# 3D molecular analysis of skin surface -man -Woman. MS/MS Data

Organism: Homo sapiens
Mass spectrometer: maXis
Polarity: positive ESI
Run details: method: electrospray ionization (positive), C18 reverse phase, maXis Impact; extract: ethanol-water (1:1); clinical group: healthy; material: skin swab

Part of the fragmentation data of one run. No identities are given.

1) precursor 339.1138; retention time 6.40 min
strong (>30%): 337.158 337.103 328.130 324.327 304.104 303.306 301.144 300.123 293.169 287.992 268.197 142.938 124.922 115.959
medium (5-30%): 337.193 260.308 221.107 110.911

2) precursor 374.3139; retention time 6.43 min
strong (>30%): 372.346 283.263
medium (5-30%): 372.765 372.446 372.283 372.163 371.288 369.438 366.701 356.350 355.294 351.146 338.344 333.134 327.352 324.298 320.333 311.291 286.269 284.265 274.887 264.269 253.254 227.055 224.218 171.102 166.190 153.069 140.999 125.943
weak (<5%): 303.223

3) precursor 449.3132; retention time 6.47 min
strong (>30%): 447.257 438.204 431.279 429.331 425.181 422.996 419.172 411.082 401.176 390.825 368.975 367.147 365.102 354.690 349.169 325.328 324.327 301.286 263.890 255.171 241.218 239.968 239.158 237.815 235.010 228.888 227.073 222.978 193.068 185.130 118.097
medium (5-30%): 447.311 411.187 389.116

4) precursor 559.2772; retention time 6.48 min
strong (>30%): 557.344 541.351 541.295 540.014 522.548 522.330 501.302 477.144 449.384 444.349 415.230 397.218 372.201 371.242 227.130 221.133 96.899
medium (5-30%): 556.320 543.348 542.336 539.357 539.117 528.670 500.340 481.331 452.253 434.322 398.212 387.963 387.261 372.251 369.220 315.175 298.175 220.858 205.132

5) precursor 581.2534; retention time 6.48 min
strong (>30%): 579.360 579.293 579.260 578.374 539.182 537.187 531.406 506.730 499.152 487.221 472.340 464.866 456.737 449.013 402.006 382.300 367.211 366.156 349.303 316.042 307.832 305.094 295.213 279.209 277.145 270.026 255.126 248.163 220.149 210.127 200.969 190.121 177.118 152.946 123.857 122.041

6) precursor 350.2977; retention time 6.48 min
strong (>30%): 348.270 325.095 321.331 321.231 297.176 275.246 218.172 141.951 135.120 127.990 100.057 97.076
medium (5-30%): 347.301 255.791

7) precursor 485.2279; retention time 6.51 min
strong (>30%): 483.341 482.318 482.267 465.377 444.223 442.189 407.333 407.191 406.173 401.169 365.144 364.794 363.245 362.241 348.014 347.220 280.994 222.924 145.103
medium (5-30%): 469.378 458.198 450.795 447.316 436.261 421.198 419.179 415.244 383.149 346.942 341.217 324.037 314.279 287.797 281.251 280.234 243.219

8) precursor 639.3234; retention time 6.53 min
strong (>30%): 636.711 636.468 580.678 561.403 554.320 553.289 540.204 535.123 531.401 505.226 504.958 493.111 477.362 473.288 471.022 462.073 460.317 458.747 454.414 431.296 375.275 359.296 347.164 340.012 332.230 303.143 281.148 269.254 243.120 194.109 192.096 190.123 186.078 184.081 182.005 163.116

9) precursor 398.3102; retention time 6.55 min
strong (>30%): 395.913 395.272 380.982 361.181 349.210 329.234 325.719 315.685 311.295 310.293 309.279 283.257 263.128 253.898 223.064 216.925 213.187 201.147 198.985 184.876 171.095 171.032 163.108 110.106 91.060
medium (5-30%): 395.375 359.214

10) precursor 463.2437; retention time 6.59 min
strong (>30%): 461.291 461.159 460.347 452.461 430.841 416.758 403.276 401.296 401.188 399.166 394.991 394.212 393.651 391.199 385.298 377.205 371.971 371.188 367.093 356.935 339.154 312.145 311.266 270.016 256.167 250.113 243.114 236.988 227.061 215.094 205.853 199.095 191.068 187.962 176.179 127.049

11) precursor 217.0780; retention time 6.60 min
strong (>30%): 215.056 193.021 177.123 120.927 113.958
medium (5-30%): 206.768 94.869

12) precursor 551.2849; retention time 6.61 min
strong (>30%): 549.661 549.391 549.307 544.165 542.190 541.333 533.858 527.399 523.909 519.287 509.323 503.189 483.249 482.821 475.251 467.259 466.256 465.334 463.242 446.281 433.771 415.203 413.182 411.849 393.142 391.191 329.241 321.128 298.133 289.196 231.248 199.092 168.982 156.076 155.065 127.037
